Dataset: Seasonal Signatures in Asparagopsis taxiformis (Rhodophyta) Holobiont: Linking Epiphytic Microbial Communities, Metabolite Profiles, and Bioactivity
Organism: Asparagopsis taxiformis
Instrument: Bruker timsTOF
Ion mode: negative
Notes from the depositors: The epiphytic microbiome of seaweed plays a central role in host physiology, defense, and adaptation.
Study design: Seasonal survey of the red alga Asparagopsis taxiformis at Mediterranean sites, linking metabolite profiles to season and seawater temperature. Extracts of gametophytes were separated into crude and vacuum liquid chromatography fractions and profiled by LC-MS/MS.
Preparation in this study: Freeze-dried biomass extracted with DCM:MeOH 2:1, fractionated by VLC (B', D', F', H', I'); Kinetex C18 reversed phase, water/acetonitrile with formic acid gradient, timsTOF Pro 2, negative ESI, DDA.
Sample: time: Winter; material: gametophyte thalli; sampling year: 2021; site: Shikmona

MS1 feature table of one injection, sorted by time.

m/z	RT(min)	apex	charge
765.4593	9.95	1.7e3	-
720.3194	9.95	1.4e3	-
716.3018	9.95	1.3e3	-
738.5078	10.01	1.7e3	-
689.4426	10.01	1.2e3	-
517.2625	10.04	1.7e3	-
421.2814	10.07	2.1e3	-
917.6190	10.07	1.8e3	-
172.9105	10.07	1.5e3	-
665.5348	10.11	1.3e3	-
165.0410	10.14	2.1e3	-
466.3099	10.14	1.7e3	-
378.2961	10.14	1.4e3	-
710.2638	10.17	1.8e3	-
495.3185	10.17	1.5e3	-
841.6038	10.17	1.3e3	-
236.1055	10.20	1.4e3	-
625.5056	10.20	1.4e3	-
395.3880	10.23	1.5e3	-
691.5215	10.23	1.3e3	-
811.5124	10.26	1.6e3	-
770.4887	10.26	1.2e3	-
560.2776	10.33	2.1e3	-
618.3009	10.33	1.6e3	-
703.3040	10.36	1.5e3	-
733.4348	10.36	1.4e3	-
727.4348	10.36	1.3e3	-
817.5600	10.36	1.2e3	-
221.1548	10.39	2.0e3	-
683.5095	10.39	1.8e3	-
284.9975	10.39	1.7e3	-
347.2983	10.39	1.6e3	-
527.2045	10.39	1.4e3	-
769.4856	10.42	2.3e3	-
366.2678	10.42	2.1e3	-
294.1797	10.42	1.4e3	-
275.0541	10.42	1.3e3	-
489.3796	10.45	1.3e3	-
121.0294	10.45	1.1e3	-
214.8351	10.48	2.0e3	-
793.5425	10.48	1.3e3	-
607.4557	10.48	1.2e3	-
468.2345	10.51	1.6e3	-
218.8310	10.55	2.0e3	-
420.1528	10.55	1.7e3	-
760.6209	10.55	1.7e3	-
378.2961	10.55	1.4e3	-
171.1389	10.55	1.3e3	-
747.5417	10.58	1.7e3	-
171.1029	10.58	1.5e3	-
792.5476	10.58	1.5e3	-
129.0557	10.61	1.6e3	-
176.9494	10.61	1.5e3	-
174.0775	10.61	1.5e3	-
144.9648	10.64	2.1e3	-
707.4905	10.64	2.0e3	-
688.4531	10.64	1.4e3	-
688.4963	10.67	2.1e3	-
562.4399	10.67	2.1e3	-
746.3460	10.67	2.0e3	-
728.2572	10.67	1.9e3	-
353.3433	10.67	1.7e3	-
751.5378	10.67	1.7e3	-
689.4955	10.67	1.6e3	-
196.8430	10.67	1.5e3	-
703.0278	10.67	1.4e3	-
276.8752	10.67	1.4e3	-
487.3651	10.70	1.9e3	-
763.5762	10.70	1.8e3	-
601.3551	10.70	1.8e3	-
702.8514	10.70	1.5e3	3
702.4312	10.70	1.5e3	-
702.9987	10.70	1.5e3	-
702.2173	10.70	1.4e3	-
688.4190	10.70	1.3e3	-
719.0023	10.74	2.2e3	-
779.5741	10.74	2.0e3	-
740.6405	10.74	1.9e3	-
708.2502	10.74	1.9e3	-
702.2859	10.74	1.8e3	-
410.2655	10.74	1.7e3	-
702.9212	10.74	1.6e3	3
703.0512	10.74	1.6e3	-
683.5099	10.74	1.5e3	-
702.4791	10.74	1.5e3	3
732.3306	10.74	1.4e3	-
703.0876	10.74	1.4e3	-
703.4589	10.74	1.3e3	-
718.6927	10.77	2.1e3	3
433.2635	10.77	2.1e3	-
726.6250	10.77	2.0e3	-
697.6187	10.77	1.7e3	-
702.4497	10.77	1.6e3	-
691.5206	10.77	1.5e3	-
774.6363	10.77	1.5e3	-
704.8437	10.77	1.3e3	-
718.7218	10.80	2.3e3	-
719.1088	10.80	2.2e3	2
718.7604	10.80	2.2e3	-
719.4867	10.80	2.1e3	-
718.8999	10.80	2.0e3	-
357.2467	10.80	1.8e3	-
719.8834	10.80	1.8e3	-
737.5636	10.80	1.8e3	-
624.4568	10.80	1.7e3	-
625.3995	10.80	1.6e3	-
539.3916	10.80	1.6e3	-
537.3497	10.80	1.5e3	-
817.5945	10.80	1.4e3	-
532.3747	10.80	1.4e3	-
569.2832	10.83	2.3e3	-
779.5172	10.83	2.0e3	1
719.1629	10.83	2.0e3	-
540.3283	10.83	1.8e3	-
538.3966	10.83	1.7e3	-
718.8094	10.83	1.5e3	-
681.4912	10.83	1.3e3	-
773.6336	10.86	2.1e3	-
121.0296	10.86	1.6e3	-
419.3017	10.86	1.5e3	-
606.4493	10.86	1.5e3	-
308.1973	10.86	1.4e3	-
669.6039	10.89	2.2e3	-
863.5877	10.89	1.8e3	-
755.4270	10.89	1.6e3	-
359.2629	10.89	1.4e3	-
526.3129	10.89	1.3e3	-
253.0936	10.92	1.9e3	-
339.2365	10.92	1.8e3	-
760.6202	10.92	1.8e3	-
480.3072	10.92	1.7e3	-
586.3623	10.92	1.6e3	-
657.3351	10.92	1.6e3	-
671.2964	10.92	1.5e3	-
115.0763	10.92	1.5e3	-
298.2754	10.96	2.1e3	-
199.1705	10.96	2.1e3	-
129.0558	10.96	1.7e3	-
705.4741	10.96	1.6e3	-
680.2543	10.96	1.6e3	-
297.2440	10.96	1.5e3	-
689.0156	10.96	1.4e3	-
653.3578	10.96	1.3e3	-
725.4528	10.96	1.3e3	-
145.0326	10.99	2.3e3	-
762.5767	10.99	2.1e3	-
580.3051	10.99	1.9e3	-
549.4224	10.99	1.9e3	-
163.0433	10.99	1.6e3	-
689.0994	10.99	1.2e3	-
709.4908	11.02	2.1e3	-
487.4004	11.02	1.4e3	-
702.9860	11.02	1.4e3	-
179.0381	11.02	1.3e3	-
770.4890	11.02	1.1e3	-
511.2600	11.05	2.2e3	-
187.8770	11.05	2.0e3	-
749.5436	11.05	1.7e3	-
736.5295	11.05	1.7e3	-
962.4234	11.05	1.6e3	-
275.0547	11.05	1.5e3	-
198.8401	11.05	1.5e3	-
488.2690	11.05	1.5e3	-
339.2005	11.05	1.5e3	-
689.4994	11.05	1.4e3	-
843.5836	11.05	1.3e3	-
689.4495	11.05	1.1e3	-
674.2653	11.07	2.3e3	-
486.2732	11.07	2.1e3	-
718.5809	11.07	1.8e3	-
469.2287	11.07	1.8e3	-
282.9814	11.07	1.7e3	-
214.8350	11.07	1.7e3	-
504.4870	11.07	1.6e3	-
847.6366	11.07	1.3e3	-
1000.3997	11.07	1.2e3	-
666.2396	11.10	1.9e3	-
1008.4273	11.10	1.9e3	-
325.1842	11.10	1.6e3	-
171.1391	11.10	1.4e3	-
688.9815	11.10	1.3e3	-
721.5477	11.13	2.3e3	1
582.3589	11.13	2.0e3	-
688.2662	11.13	1.9e3	-
665.5363	11.13	1.5e3	-
629.3693	11.13	1.3e3	-
359.0148	11.15	2.0e3	-
753.5495	11.15	1.5e3	-
591.4309	11.18	1.7e3	-
761.5119	11.18	1.4e3	-
688.9169	11.18	1.3e3	-
688.4501	11.18	1.3e3	2
688.8192	11.18	1.2e3	3
131.9446	11.20	2.1e3	-
456.2704	11.25	2.3e3	-
708.2521	11.25	2.2e3	-
688.1515	11.25	1.4e3	-
688.0907	11.25	1.3e3	-
688.7943	11.25	1.3e3	-
667.3079	11.25	1.2e3	-
